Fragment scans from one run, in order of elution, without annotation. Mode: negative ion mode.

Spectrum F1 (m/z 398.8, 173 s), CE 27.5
WEAK, ≤ 5 %	181.0,182.0
MEDIUM, 5–25 %	199.9
STRONG, > 25 %	198.0,199.0

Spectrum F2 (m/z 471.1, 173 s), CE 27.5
WEAK, ≤ 5 %	174.1,218.1,223.0,225.1,392.3,410.2,418.2,427.3
MEDIUM, 5–25 %	398.1,436.2
STRONG, > 25 %	453.2,454.1

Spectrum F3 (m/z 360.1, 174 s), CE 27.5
WEAK, ≤ 5 %	240.1,282.1,324.2
MEDIUM, 5–25 %	198.1,300.0,342.1
STRONG, > 25 %	270.1,312.0

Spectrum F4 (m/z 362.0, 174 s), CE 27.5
WEAK, ≤ 5 %	161.1,241.2,242.1,283.0,284.0,300.3,301.0,312.0,326.1,342.5
MEDIUM, 5–25 %	198.0,199.1,302.0,343.1,344.2
STRONG, > 25 %	200.0,270.2,271.1,272.1,313.1,314.0

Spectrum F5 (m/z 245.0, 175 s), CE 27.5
STRONG, > 25 %	201.1

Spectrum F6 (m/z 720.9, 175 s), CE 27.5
WEAK, ≤ 5 %	282.0,294.1,300.1,342.0
MEDIUM, 5–25 %	270.0,312.1
STRONG, > 25 %	360.0

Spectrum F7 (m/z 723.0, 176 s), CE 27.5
WEAK, ≤ 5 %	240.1,272.1,294.1,300.1,313.1,314.0
MEDIUM, 5–25 %	270.0,271.0,312.0,362.1
STRONG, > 25 %	360.0,361.0

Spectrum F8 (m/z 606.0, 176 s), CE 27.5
WEAK, ≤ 5 %	342.0,575.0
MEDIUM, 5–25 %	198.1,270.1,312.0
STRONG, > 25 %	360.0

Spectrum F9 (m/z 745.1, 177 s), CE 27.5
WEAK, ≤ 5 %	270.0,272.1,292.1,294.0,360.0,362.2,421.1,456.1,486.2,492.1,493.1,546.2,563.1,581.0
MEDIUM, 5–25 %	384.1,564.1,565.2,582.1,653.4
STRONG, > 25 %	583.2,654.3,655.1

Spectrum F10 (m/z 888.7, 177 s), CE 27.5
WEAK, ≤ 5 %	728.9,745.3,746.1,747.0,768.1,802.5,835.1,844.3,862.2
MEDIUM, 5–25 %	738.0,776.9,777.6,786.9,879.4
STRONG, > 25 %	737.2,786.0,870.7,871.6

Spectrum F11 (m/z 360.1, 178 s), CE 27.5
WEAK, ≤ 5 %	240.1,282.1
MEDIUM, 5–25 %	198.1,300.0,324.0,342.0
STRONG, > 25 %	270.0,312.0

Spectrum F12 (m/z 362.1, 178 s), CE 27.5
WEAK, ≤ 5 %	242.1,283.1,284.1,301.0,312.0,325.0
MEDIUM, 5–25 %	198.0,199.1,200.1,270.0,302.1,313.1,326.1,342.9,344.0
STRONG, > 25 %	271.1,272.1,314.1

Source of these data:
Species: Rattus norvegicus
Acquired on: Thermo Q Exactive Orbitrap
Preparation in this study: Brain hemisphere flash frozen in liquid nitrogen; reversed phase ACE Excel 2 C18-PFP column (100 x 2.1 mm, 2 um); Thermo Q Exactive Orbitrap, positive and negative modes.
Material: brain tissue
Method: negative mode, reversed phase C18-PFP
Run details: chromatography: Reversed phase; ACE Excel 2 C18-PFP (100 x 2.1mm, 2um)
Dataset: Cocaine administration and withdrawal
